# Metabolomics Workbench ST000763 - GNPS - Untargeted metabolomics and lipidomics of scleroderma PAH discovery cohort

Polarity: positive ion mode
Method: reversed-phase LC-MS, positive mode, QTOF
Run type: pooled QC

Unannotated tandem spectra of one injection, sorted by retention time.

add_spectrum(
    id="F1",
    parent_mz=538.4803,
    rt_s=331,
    masses=[88.1132, 165.0883, 386.3379, 387.3460, 409.3322, 451.3900, 521.4518, 521.4771, 521.4915, 538.4815],
    heights=[244, 60, 69, 91, 141, 198, 172, 53, 80, 1000]
)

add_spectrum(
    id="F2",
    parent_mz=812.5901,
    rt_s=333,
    masses=[184.0721, 626.5116, 627.5260, 752.5167, 754.5359, 812.5886],
    heights=[183, 32, 241, 76, 1000, 688]
)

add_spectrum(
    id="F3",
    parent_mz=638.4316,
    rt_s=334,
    masses=[88.0758, 88.1134, 335.1783, 453.1239, 509.1851, 565.2448, 621.3060, 638.4305],
    heights=[10, 252, 12, 13, 56, 45, 273, 1000]
)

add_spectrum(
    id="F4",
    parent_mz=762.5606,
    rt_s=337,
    masses=[184.0732, 573.4835, 579.5034, 621.4850, 675.5262, 703.4821, 704.5212, 704.5796, 745.5688, 762.5592],
    heights=[112, 26, 13, 102, 9, 34, 13, 16, 11, 1000]
)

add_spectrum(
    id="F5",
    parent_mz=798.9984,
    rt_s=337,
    masses=[149.0201, 149.0308, 167.0295, 184.0741, 391.2748, 391.2989],
    heights=[338, 78, 55, 909, 253, 1000]
)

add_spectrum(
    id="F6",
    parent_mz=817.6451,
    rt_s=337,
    masses=[184.0713, 219.1737, 730.5341, 758.5616, 759.5575],
    heights=[181, 38, 1000, 36, 129]
)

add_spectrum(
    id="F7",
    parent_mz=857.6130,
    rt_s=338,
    masses=[184.0730, 756.5519, 757.5584, 758.5612],
    heights=[144, 1000, 32, 43]
)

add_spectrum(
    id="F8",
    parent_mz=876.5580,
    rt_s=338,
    masses=[577.5142, 599.4863, 671.5134, 693.4808, 778.5096, 778.5457, 817.4798, 817.5295, 873.7358, 876.5513],
    heights=[7, 8, 10, 146, 8, 17, 102, 5, 7, 1000]
)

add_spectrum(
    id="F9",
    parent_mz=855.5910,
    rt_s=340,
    masses=[184.0732, 577.5172, 578.5207, 756.5491, 795.4971, 838.5497],
    heights=[290, 182, 1000, 498, 38, 179]
)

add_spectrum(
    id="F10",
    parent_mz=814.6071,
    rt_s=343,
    masses=[184.0733, 756.5529],
    heights=[121, 1000]
)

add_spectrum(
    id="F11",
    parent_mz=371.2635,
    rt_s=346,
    masses=[93.0726, 129.0584, 162.9463, 222.0195, 241.1829, 264.2690, 294.2087, 362.2625, 362.7547, 371.2664],
    heights=[31, 65, 282, 127, 20, 113, 29, 371, 24, 1000]
)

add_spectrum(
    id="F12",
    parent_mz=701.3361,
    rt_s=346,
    masses=[184.0733, 550.4114, 683.5383, 684.4684],
    heights=[1000, 85, 41, 122]
)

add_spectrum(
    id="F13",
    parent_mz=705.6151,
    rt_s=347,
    masses=[125.0003, 184.0731, 185.0763, 186.0779, 687.5700, 703.3256],
    heights=[51, 1000, 572, 296, 107, 43]
)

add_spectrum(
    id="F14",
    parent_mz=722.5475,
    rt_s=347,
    masses=[184.0737, 280.2614, 462.7905, 502.4968, 520.5076, 652.4294, 682.4507, 693.0115, 693.5140, 722.5474],
    heights=[17, 11, 16, 57, 65, 9, 18, 69, 14, 1000]
)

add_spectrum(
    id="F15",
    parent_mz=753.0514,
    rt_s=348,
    masses=[184.0740, 542.4928, 619.4731, 666.4797, 703.5739, 704.5742, 725.5555, 726.5680, 743.4547, 753.0540],
    heights=[597, 126, 194, 284, 864, 167, 1000, 73, 207, 184]
)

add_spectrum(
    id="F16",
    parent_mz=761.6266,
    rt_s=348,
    masses=[184.0734, 703.5749, 761.6184],
    heights=[248, 1000, 234]
)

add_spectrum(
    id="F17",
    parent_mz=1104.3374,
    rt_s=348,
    masses=[184.0755, 666.4916, 703.5740, 704.5822, 725.5538, 726.5573, 780.5470, 802.5115, 802.5475, 1104.3347],
    heights=[136, 77, 1000, 113, 962, 137, 128, 75, 64, 836]
)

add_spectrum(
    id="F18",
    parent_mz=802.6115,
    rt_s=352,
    masses=[184.0729, 219.1738, 220.1765, 743.4570, 744.5511, 785.5276],
    heights=[149, 163, 70, 31, 1000, 36]
)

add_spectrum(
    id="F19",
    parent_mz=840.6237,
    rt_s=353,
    masses=[184.0730, 782.5663, 840.6127],
    heights=[115, 1000, 278]
)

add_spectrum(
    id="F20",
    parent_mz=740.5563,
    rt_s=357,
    masses=[184.0731, 557.5075, 599.5027, 681.4977, 740.5523],
    heights=[150, 16, 476, 32, 1000]
)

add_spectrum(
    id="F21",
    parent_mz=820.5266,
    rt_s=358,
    masses=[184.0726, 732.5503, 733.5549, 761.4502, 820.5282],
    heights=[78, 39, 277, 120, 1000]
)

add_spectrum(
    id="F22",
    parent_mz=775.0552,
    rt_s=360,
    masses=[184.0712, 444.2081, 478.3311, 522.5199, 550.3178, 550.3499, 616.1782, 623.4925, 754.5219, 775.0496],
    heights=[44, 31, 48, 36, 34, 28, 235, 55, 43, 1000]
)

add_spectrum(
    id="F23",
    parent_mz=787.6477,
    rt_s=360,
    masses=[184.0730, 185.0757, 478.3356, 602.5255, 727.5681, 728.4608, 728.4882, 729.5880, 731.5201, 733.5411],
    heights=[563, 60, 47, 47, 263, 96, 76, 1000, 50, 46]
)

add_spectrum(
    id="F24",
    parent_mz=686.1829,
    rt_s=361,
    masses=[207.0334, 223.0645, 266.9992, 281.0500, 297.0819, 341.0211, 355.0706, 371.1011, 429.0890, 686.1813],
    heights=[49, 114, 88, 306, 120, 41, 736, 554, 146, 1000]
)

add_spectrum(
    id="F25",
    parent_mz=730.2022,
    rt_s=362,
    masses=[184.0734, 185.0761, 712.5776],
    heights=[1000, 136, 37]
)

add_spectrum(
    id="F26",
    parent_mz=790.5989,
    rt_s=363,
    masses=[184.0730, 604.5403, 605.5414, 649.5184, 732.5516],
    heights=[509, 45, 136, 205, 1000]
)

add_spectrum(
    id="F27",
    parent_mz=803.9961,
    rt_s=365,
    masses=[184.0735, 185.0760, 621.4837, 745.4781, 782.5680, 783.5737, 784.5768],
    heights=[796, 81, 155, 174, 827, 1000, 448]
)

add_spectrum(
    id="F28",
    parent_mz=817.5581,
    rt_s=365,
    masses=[184.0728, 185.0758, 645.4846, 758.5701, 759.5721, 769.4756, 806.5660, 807.5746, 808.5787, 809.5758],
    heights=[281, 32, 47, 72, 1000, 49, 396, 59, 56, 50]
)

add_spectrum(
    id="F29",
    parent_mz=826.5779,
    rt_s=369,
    masses=[125.0018, 184.0723, 341.3136, 478.3289, 496.3349, 627.5305, 641.5503, 766.5659, 782.5618, 826.5870],
    heights=[13, 126, 17, 19, 15, 170, 18, 22, 148, 1000]
)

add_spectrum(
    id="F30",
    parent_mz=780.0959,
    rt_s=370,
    masses=[184.0733, 185.0763, 575.5000, 597.4844, 721.4783, 758.5660, 759.5704, 760.5746],
    heights=[478, 63, 32, 138, 181, 659, 1000, 528]
)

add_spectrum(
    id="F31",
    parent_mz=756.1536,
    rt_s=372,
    masses=[184.0728, 185.0756, 753.5851],
    heights=[1000, 102, 36]
)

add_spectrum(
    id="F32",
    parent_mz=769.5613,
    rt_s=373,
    masses=[184.0732, 575.5029, 597.4843, 721.4751, 758.5679, 759.5728],
    heights=[291, 32, 114, 141, 1000, 110]
)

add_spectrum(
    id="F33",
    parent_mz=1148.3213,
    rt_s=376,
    masses=[746.5735, 754.5707, 758.5682, 759.5834, 780.5523, 781.5415, 784.5793, 785.5864, 806.5657, 1148.3254],
    heights=[172, 108, 1000, 83, 708, 86, 260, 120, 81, 411]
)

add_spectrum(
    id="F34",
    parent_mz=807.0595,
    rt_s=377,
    masses=[184.0735, 601.5242, 623.5026, 624.5005, 747.4933, 748.4970, 784.5809, 785.5886, 786.5963, 807.0645],
    heights=[1000, 127, 647, 205, 667, 280, 103, 107, 128, 181]
)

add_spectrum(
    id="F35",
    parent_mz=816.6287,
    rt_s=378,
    masses=[184.0738, 631.5555, 758.5681, 808.5837],
    heights=[304, 67, 1000, 56]
)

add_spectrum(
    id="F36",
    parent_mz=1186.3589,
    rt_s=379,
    masses=[780.5507, 781.5558, 784.5875, 785.5897, 804.5567, 806.5684, 807.5745, 808.5881, 830.5669, 1186.3444],
    heights=[198, 105, 508, 73, 80, 618, 118, 153, 129, 1000]
)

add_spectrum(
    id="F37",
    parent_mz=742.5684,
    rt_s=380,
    masses=[184.0729, 313.2738, 314.2772, 599.5057, 600.5068, 601.5096],
    heights=[44, 41, 49, 95, 142, 1000]
)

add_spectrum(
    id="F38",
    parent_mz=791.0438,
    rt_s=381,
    masses=[125.0001, 184.0736, 185.0781, 550.3281, 605.5486, 606.5510, 649.5189, 650.5198, 791.0480],
    heights=[34, 1000, 34, 34, 95, 46, 108, 75, 63]
)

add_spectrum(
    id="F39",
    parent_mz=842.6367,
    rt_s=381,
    masses=[184.0735, 784.5839, 842.6315],
    heights=[123, 1000, 292]
)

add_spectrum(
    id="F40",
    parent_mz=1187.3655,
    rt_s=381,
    masses=[184.0725, 747.4964, 772.5845, 782.5629, 784.5822, 785.5796, 806.5620, 807.5731, 808.5856, 1187.3582],
    heights=[55, 65, 49, 32, 684, 115, 1000, 129, 44, 393]
)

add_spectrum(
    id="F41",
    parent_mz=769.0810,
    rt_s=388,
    masses=[184.0728, 185.0763, 186.0768, 627.5245, 731.6019, 734.5679, 735.5724, 736.5773, 753.5876, 769.0712],
    heights=[1000, 213, 92, 49, 77, 49, 75, 36, 132, 115]
)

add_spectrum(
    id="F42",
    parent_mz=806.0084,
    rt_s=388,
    masses=[184.0725, 623.5005, 747.4918, 782.5812, 784.5856, 785.5808, 786.5844, 796.5812, 797.5833, 798.5788],
    heights=[657, 271, 306, 37, 1000, 199, 48, 40, 80, 37]
)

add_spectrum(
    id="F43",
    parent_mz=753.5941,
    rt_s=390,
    masses=[184.0740, 478.3279, 570.5199, 580.5366, 694.5103, 742.5743, 753.5856],
    heights=[9, 10, 113, 32, 255, 28, 1000]
)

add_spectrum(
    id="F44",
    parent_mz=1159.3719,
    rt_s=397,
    masses=[184.0732, 478.3253, 504.3353, 760.5843, 761.5879, 762.5884, 763.5903, 764.5967, 779.5582, 796.6105],
    heights=[83, 46, 64, 776, 1000, 759, 295, 50, 121, 51]
)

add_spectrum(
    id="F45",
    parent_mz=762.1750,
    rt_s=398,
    masses=[125.0000, 184.0730, 185.0762, 186.0777],
    heights=[54, 1000, 291, 70]
)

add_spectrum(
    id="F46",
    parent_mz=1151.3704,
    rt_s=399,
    masses=[184.0715, 723.4954, 760.5807, 761.5870, 782.5593, 783.5663, 794.6039, 1151.3604],
    heights=[71, 75, 883, 119, 1000, 113, 35, 396]
)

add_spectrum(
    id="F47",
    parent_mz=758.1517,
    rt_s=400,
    masses=[184.0731, 185.0760],
    heights=[1000, 49]
)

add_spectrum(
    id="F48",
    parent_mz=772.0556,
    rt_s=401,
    masses=[125.0009, 184.0731, 185.0769, 723.4974, 760.5827, 761.5863],
    heights=[30, 1000, 136, 34, 226, 210]
)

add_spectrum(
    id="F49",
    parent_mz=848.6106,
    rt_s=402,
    masses=[184.0731, 760.5815, 761.5848, 788.4887, 848.6133],
    heights=[165, 132, 1000, 234, 982]
)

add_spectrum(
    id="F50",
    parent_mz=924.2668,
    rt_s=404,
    masses=[281.0522, 341.0171, 355.0704, 371.1001, 429.0869, 445.1169, 503.1135, 836.6081, 889.2263, 924.2658],
    heights=[81, 92, 177, 194, 157, 120, 35, 51, 150, 1000]
)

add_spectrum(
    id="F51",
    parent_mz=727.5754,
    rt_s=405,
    masses=[337.2740, 338.2773, 390.2764, 391.2799, 460.2813, 461.2811, 585.5216, 586.5273, 709.5289],
    heights=[504, 610, 319, 340, 37, 42, 79, 1000, 42]
)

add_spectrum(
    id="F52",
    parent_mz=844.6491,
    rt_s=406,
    masses=[184.0734, 786.5991, 844.6384],
    heights=[130, 1000, 347]
)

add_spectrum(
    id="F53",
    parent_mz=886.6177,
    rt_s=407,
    masses=[184.0732, 786.5972, 787.6008],
    heights=[115, 359, 1000]
)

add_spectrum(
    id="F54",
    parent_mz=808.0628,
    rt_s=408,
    masses=[184.0731, 185.0754, 603.5394, 625.5140, 749.5065, 786.5961, 787.5998, 788.6020],
    heights=[404, 48, 51, 199, 267, 602, 1000, 453]
)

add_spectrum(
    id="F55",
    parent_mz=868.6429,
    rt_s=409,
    masses=[184.0725, 810.5974, 868.6415],
    heights=[108, 1000, 294]
)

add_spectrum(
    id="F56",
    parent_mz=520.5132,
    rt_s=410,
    masses=[236.2364, 252.2697, 264.2684, 282.2743, 502.4920, 503.2860, 503.3177, 520.5069],
    heights=[250, 17, 558, 71, 116, 24, 49, 1000]
)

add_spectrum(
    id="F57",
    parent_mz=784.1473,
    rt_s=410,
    masses=[184.0726, 185.0757, 782.5603],
    heights=[1000, 61, 31]
)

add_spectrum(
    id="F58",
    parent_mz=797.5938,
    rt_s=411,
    masses=[184.0735, 185.0762, 608.5689, 625.5134, 628.5368, 749.5061, 786.5989, 787.6044, 795.0737],
    heights=[1000, 145, 149, 71, 32, 96, 741, 67, 32]
)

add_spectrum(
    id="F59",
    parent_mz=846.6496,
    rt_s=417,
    masses=[184.0725, 604.5364, 663.5328, 745.5768, 746.6062, 759.5802, 787.5192, 787.5980, 788.6038],
    heights=[927, 39, 37, 101, 46, 45, 42, 153, 1000]
)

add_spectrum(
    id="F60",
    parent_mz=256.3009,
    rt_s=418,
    masses=[60.0853, 84.0817, 105.0342, 127.0878, 133.0836, 154.9769, 163.0760, 214.1565, 239.1437, 256.3001],
    heights=[21, 17, 36, 54, 17, 19, 117, 39, 183, 1000]
)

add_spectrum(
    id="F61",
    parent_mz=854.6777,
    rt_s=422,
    masses=[184.0732, 795.6024, 796.6187],
    heights=[118, 32, 1000]
)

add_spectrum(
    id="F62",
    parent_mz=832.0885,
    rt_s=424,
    masses=[184.0754, 467.3559, 649.5107, 772.6116, 773.4934, 773.6044, 773.6315, 774.6308, 812.6025, 832.0812],
    heights=[538, 76, 382, 171, 845, 184, 1000, 294, 75, 902]
)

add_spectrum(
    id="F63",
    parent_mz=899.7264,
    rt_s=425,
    masses=[184.0725, 800.6201, 812.6151],
    heights=[107, 41, 1000]
)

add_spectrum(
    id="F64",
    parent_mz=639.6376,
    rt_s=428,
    masses=[88.1137, 264.2687, 283.2623, 312.2952, 510.2045, 534.5228, 540.5363, 552.5382, 622.3167, 639.6372],
    heights=[372, 54, 26, 19, 21, 263, 50, 117, 62, 1000]
)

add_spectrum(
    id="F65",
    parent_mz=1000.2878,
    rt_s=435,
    masses=[355.0722, 371.1019, 372.0953, 429.0879, 430.0814, 503.1007, 605.3159, 790.4997, 965.2511, 1000.2859],
    heights=[59, 100, 42, 81, 43, 46, 84, 101, 135, 1000]
)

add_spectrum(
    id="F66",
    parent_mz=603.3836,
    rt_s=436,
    masses=[88.0769, 88.1144, 89.1158, 279.1098, 279.1205, 335.1734, 370.3623, 585.5927],
    heights=[223, 1000, 225, 85, 237, 93, 65, 206]
)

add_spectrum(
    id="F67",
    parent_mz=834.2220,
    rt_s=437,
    masses=[341.0188, 355.0710, 371.1012, 429.0863, 445.1196, 650.5864, 651.5872, 774.5774, 775.5801, 834.2179],
    heights=[73, 281, 334, 145, 168, 87, 142, 106, 263, 1000]
)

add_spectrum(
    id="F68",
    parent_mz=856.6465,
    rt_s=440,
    masses=[184.0726, 739.6305, 796.6334, 798.6334, 856.6406],
    heights=[109, 17, 12, 411, 1000]
)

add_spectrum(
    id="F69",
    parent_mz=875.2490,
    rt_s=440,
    masses=[59.0633, 184.0728, 787.6615, 788.6120, 815.6226, 816.6398, 817.6425, 823.1083, 836.6129, 875.2477],
    heights=[54, 182, 31, 356, 28, 218, 218, 35, 34, 1000]
)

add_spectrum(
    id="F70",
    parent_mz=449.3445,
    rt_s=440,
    masses=[59.0630, 350.3386, 419.3128],
    heights=[1000, 144, 203]
)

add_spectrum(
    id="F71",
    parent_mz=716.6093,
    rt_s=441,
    masses=[100.1124, 325.2716, 339.2887, 378.2759, 462.3010, 575.5380, 601.5405, 609.2605, 617.1754, 716.6111],
    heights=[207, 45, 569, 286, 48, 218, 40, 36, 25, 1000]
)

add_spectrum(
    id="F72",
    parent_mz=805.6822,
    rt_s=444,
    masses=[184.0731, 361.2739, 622.6113, 664.5715, 746.6054, 747.6102, 774.6616, 795.6268, 796.6270, 805.6736],
    heights=[181, 7, 13, 11, 28, 40, 9, 9, 9, 1000]
)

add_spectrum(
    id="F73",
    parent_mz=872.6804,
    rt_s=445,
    masses=[184.0732, 814.6324],
    heights=[116, 1000]
)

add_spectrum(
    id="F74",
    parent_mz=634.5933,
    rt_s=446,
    masses=[239.1494, 311.2605, 313.2730, 335.2578, 337.2735, 339.2887, 361.2753, 599.5021, 617.5125, 634.5927],
    heights=[158, 67, 478, 80, 296, 247, 59, 486, 383, 1000]
)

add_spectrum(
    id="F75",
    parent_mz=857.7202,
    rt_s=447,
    masses=[184.0729, 799.6619],
    heights=[152, 1000]
)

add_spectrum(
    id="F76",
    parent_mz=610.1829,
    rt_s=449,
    masses=[221.0842, 266.9993, 281.0512, 311.2584, 339.2890, 355.0701, 400.9840, 415.0373, 575.5041, 610.1832],
    heights=[122, 110, 128, 54, 55, 612, 75, 50, 96, 1000]
)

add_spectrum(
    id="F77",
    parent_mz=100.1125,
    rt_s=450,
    masses=[53.0431, 55.0578, 83.0877, 100.1144],
    heights=[39, 1000, 739, 875]
)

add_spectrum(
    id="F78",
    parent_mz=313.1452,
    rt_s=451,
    masses=[57.0750, 88.1120, 91.0553, 149.0220, 205.0900, 239.0693, 296.1597, 313.1429],
    heights=[40, 37, 861, 1000, 290, 31, 35, 395]
)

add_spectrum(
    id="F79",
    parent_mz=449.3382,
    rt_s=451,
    masses=[59.0630, 162.9460, 262.2489, 350.3393, 410.3060, 410.8221, 419.3118, 419.8098, 449.3374],
    heights=[719, 73, 66, 123, 144, 37, 910, 73, 1000]
)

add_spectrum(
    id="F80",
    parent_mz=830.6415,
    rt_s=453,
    masses=[184.0730, 185.0795, 668.6219, 770.6035, 771.5051, 771.5960, 772.6149],
    heights=[366, 42, 48, 64, 56, 36, 1000]
)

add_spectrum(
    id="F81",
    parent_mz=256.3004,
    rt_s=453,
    masses=[84.0799, 105.0339, 113.9506, 127.0876, 163.0745, 173.1315, 214.1485, 239.1245, 239.1450, 256.2996],
    heights=[22, 35, 28, 60, 86, 24, 30, 22, 128, 1000]
)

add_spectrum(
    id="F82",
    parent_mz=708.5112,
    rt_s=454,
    masses=[439.2022, 495.2638, 551.3264, 607.3897, 663.4522, 708.5097],
    heights=[37, 193, 242, 377, 787, 1000]
)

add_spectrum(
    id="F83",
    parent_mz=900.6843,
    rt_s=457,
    masses=[184.0729, 813.6824, 900.6790],
    heights=[188, 1000, 857]
)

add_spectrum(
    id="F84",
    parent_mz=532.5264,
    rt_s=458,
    masses=[89.0612, 143.0152, 151.0970, 319.2875, 329.2136, 333.3053, 515.3339, 515.4138, 532.5312],
    heights=[77, 188, 427, 44, 264, 144, 48, 646, 1000]
)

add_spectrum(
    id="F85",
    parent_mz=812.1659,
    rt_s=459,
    masses=[184.0741, 626.5881, 652.5986, 750.5868, 776.5952, 787.6737, 788.6694, 809.6474, 810.6520, 812.1643],
    heights=[578, 107, 122, 112, 178, 609, 597, 1000, 693, 562]
)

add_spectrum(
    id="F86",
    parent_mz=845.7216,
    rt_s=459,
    masses=[184.0726, 787.6664, 845.7191],
    heights=[163, 1000, 210]
)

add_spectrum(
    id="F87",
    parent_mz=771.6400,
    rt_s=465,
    masses=[184.0729, 264.2683, 612.6064, 630.6166, 710.5824, 753.6263, 771.6302],
    heights=[20, 32, 176, 604, 24, 92, 1000]
)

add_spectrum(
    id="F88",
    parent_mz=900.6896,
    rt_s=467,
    masses=[184.0732, 813.6818, 841.5972, 842.6605, 900.6814],
    heights=[127, 333, 13, 36, 1000]
)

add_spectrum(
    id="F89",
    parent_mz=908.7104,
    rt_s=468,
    masses=[184.0726, 355.0718, 371.1008, 445.1191, 850.6656, 908.7159],
    heights=[69, 49, 47, 35, 1000, 240]
)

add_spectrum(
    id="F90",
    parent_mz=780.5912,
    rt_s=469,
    masses=[184.0731, 361.2722, 389.3063, 420.3208, 484.2802, 597.4850, 639.5684, 721.4756, 762.5835, 780.5813],
    heights=[12, 201, 15, 129, 13, 23, 86, 24, 13, 1000]
)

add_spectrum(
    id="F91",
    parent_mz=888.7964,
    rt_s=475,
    masses=[184.0725, 801.6805, 829.5729],
    heights=[142, 1000, 34]
)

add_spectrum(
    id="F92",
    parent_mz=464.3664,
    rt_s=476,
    masses=[74.0987, 238.0852, 343.0134, 363.2110, 413.8030, 429.3804, 431.0777, 447.1153, 447.3611, 464.3693],
    heights=[600, 56, 107, 41, 59, 45, 60, 113, 46, 1000]
)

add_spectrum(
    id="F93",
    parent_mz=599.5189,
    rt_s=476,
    masses=[59.0621, 209.1211, 231.1000, 326.2770, 532.5610, 564.4894, 564.5166, 599.5117],
    heights=[165, 18, 52, 67, 28, 15, 51, 1000]
)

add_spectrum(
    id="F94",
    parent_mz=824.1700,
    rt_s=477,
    masses=[640.6017, 641.6035, 764.5920, 765.5950, 824.1683],
    heights=[684, 250, 1000, 623, 209]
)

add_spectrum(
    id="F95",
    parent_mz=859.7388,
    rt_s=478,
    masses=[184.0730, 801.6837],
    heights=[179, 1000]
)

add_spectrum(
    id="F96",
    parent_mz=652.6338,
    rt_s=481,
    masses=[59.0627, 337.2712, 355.2836, 355.3193, 379.2828, 435.3478, 575.5032, 617.5504, 634.6110, 652.6277],
    heights=[76, 30, 126, 33, 100, 33, 59, 133, 69, 1000]
)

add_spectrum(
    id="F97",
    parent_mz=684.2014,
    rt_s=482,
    masses=[147.0657, 207.0320, 221.0842, 266.9977, 281.0512, 341.0177, 355.0699, 400.9844, 429.0882, 684.2018],
    heights=[14, 27, 55, 24, 34, 194, 134, 23, 314, 1000]
)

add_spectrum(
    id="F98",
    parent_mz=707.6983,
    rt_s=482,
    masses=[88.1135, 262.2528, 584.5748, 602.5844, 608.5861, 620.5974, 667.2281, 690.5665, 707.6987],
    heights=[223, 44, 18, 192, 12, 76, 7, 8, 1000]
)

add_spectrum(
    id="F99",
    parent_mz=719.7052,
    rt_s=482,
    masses=[262.2527, 321.2090, 584.5754, 602.5862, 620.5956, 659.4880, 719.7010],
    heights=[190, 31, 70, 1000, 358, 41, 353]
)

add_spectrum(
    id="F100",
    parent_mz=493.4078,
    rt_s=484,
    masses=[100.1145, 102.1282, 103.1315, 363.1656, 364.1782, 433.3143, 476.2945, 493.4073],
    heights=[41, 1000, 233, 53, 49, 43, 100, 792]
)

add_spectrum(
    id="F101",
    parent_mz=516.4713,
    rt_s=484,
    masses=[88.1133, 102.1303, 143.0171, 144.0149, 165.0907, 330.2138, 330.2253, 429.3599, 456.2139, 516.4765],
    heights=[91, 16, 23, 26, 263, 20, 29, 117, 12, 1000]
)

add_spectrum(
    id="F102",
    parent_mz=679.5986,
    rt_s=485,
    masses=[59.0632, 369.3557, 370.3571, 380.2865, 580.6019, 602.5645, 603.5881, 661.5227, 662.5513, 679.5994],
    heights=[207, 19, 16, 17, 19, 17, 24, 14, 13, 1000]
)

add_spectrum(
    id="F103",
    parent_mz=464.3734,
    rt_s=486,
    masses=[74.0990, 88.1143, 149.0241, 382.4062, 405.3745, 417.3210, 429.0857, 429.3752, 447.1101, 464.3706],
    heights=[727, 99, 80, 39, 53, 40, 41, 41, 62, 1000]
)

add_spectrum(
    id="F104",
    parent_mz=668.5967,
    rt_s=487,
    masses=[282.2798, 300.2911, 318.2932, 368.3849, 632.6399, 633.5541, 650.6439, 666.4629, 668.5947],
    heights=[8, 12, 9, 8, 12, 8, 104, 7, 1000]
)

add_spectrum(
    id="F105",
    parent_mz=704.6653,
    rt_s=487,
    masses=[59.0630, 184.0742, 185.0752, 262.2521, 370.3572, 605.6111, 628.6027, 646.6249, 686.5652, 704.6663],
    heights=[84, 114, 21, 8, 36, 18, 37, 13, 13, 1000]
)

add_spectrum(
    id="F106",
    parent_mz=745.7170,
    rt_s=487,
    masses=[184.0725, 262.2500, 264.2686, 610.5971, 628.6040, 646.6150, 745.7172],
    heights=[48, 88, 131, 103, 1000, 392, 375]
)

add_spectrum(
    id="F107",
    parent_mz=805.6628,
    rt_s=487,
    masses=[184.0742, 185.0765, 186.0776, 414.2672, 415.2771, 622.4799, 746.4731, 746.4926, 788.5188],
    heights=[1000, 285, 141, 224, 106, 62, 62, 45, 70]
)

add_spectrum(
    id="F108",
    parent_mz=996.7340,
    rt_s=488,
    masses=[579.5264, 671.4939, 833.5327, 833.5519, 837.6864, 936.6522, 938.7078, 961.7269, 979.7156, 996.7417],
    heights=[75, 40, 55, 48, 39, 1000, 119, 82, 97, 722]
)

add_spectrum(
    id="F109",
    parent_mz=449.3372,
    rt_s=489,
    masses=[59.0626, 206.0400, 224.0572, 350.3338, 362.2257, 366.2229, 410.3419, 419.3388, 428.3492, 449.3390],
    heights=[544, 33, 23, 116, 24, 44, 64, 192, 34, 1000]
)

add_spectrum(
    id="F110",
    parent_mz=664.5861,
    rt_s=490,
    masses=[264.2679, 337.2737, 339.2885, 365.3026, 616.6016, 628.5981, 629.5451, 646.6104, 647.5588, 664.5809],
    heights=[236, 93, 210, 103, 110, 246, 744, 1000, 141, 953]
)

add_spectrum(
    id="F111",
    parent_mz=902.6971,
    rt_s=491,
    masses=[184.0727, 815.6961, 843.6125, 844.6726, 902.6957],
    heights=[101, 195, 23, 9, 1000]
)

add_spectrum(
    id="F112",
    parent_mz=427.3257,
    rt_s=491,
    masses=[88.1126, 104.1107, 162.9466, 184.0764, 185.1156, 222.0188, 264.2675, 406.3421, 418.3243, 427.3277],
    heights=[9, 10, 124, 19, 27, 43, 84, 28, 192, 1000]
)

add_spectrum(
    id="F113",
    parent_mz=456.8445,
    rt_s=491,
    masses=[162.9465, 222.0184, 264.2680, 418.3232, 427.3267, 427.8299, 427.8654, 456.8387],
    heights=[110, 66, 85, 187, 1000, 275, 49, 217]
)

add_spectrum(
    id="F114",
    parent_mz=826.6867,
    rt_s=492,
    masses=[184.0729, 654.6146, 778.6058, 815.6959, 816.6960],
    heights=[271, 84, 216, 1000, 47]
)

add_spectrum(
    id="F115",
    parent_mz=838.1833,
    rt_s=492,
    masses=[654.6143, 655.6168, 778.6047, 779.6098, 838.1833],
    heights=[715, 259, 1000, 641, 352]
)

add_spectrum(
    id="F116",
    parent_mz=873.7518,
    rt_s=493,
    masses=[184.0728, 815.6962, 873.7473],
    heights=[147, 1000, 216]
)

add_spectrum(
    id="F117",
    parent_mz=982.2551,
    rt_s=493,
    masses=[266.9980, 281.0507, 297.0813, 341.0186, 355.0684, 371.1009, 429.0855, 445.1186, 519.1345, 982.2535],
    heights=[17, 43, 16, 50, 145, 169, 96, 118, 25, 1000]
)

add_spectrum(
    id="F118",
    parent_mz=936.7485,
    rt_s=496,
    masses=[184.0731, 851.6957, 878.7001, 936.7492],
    heights=[60, 41, 1000, 264]
)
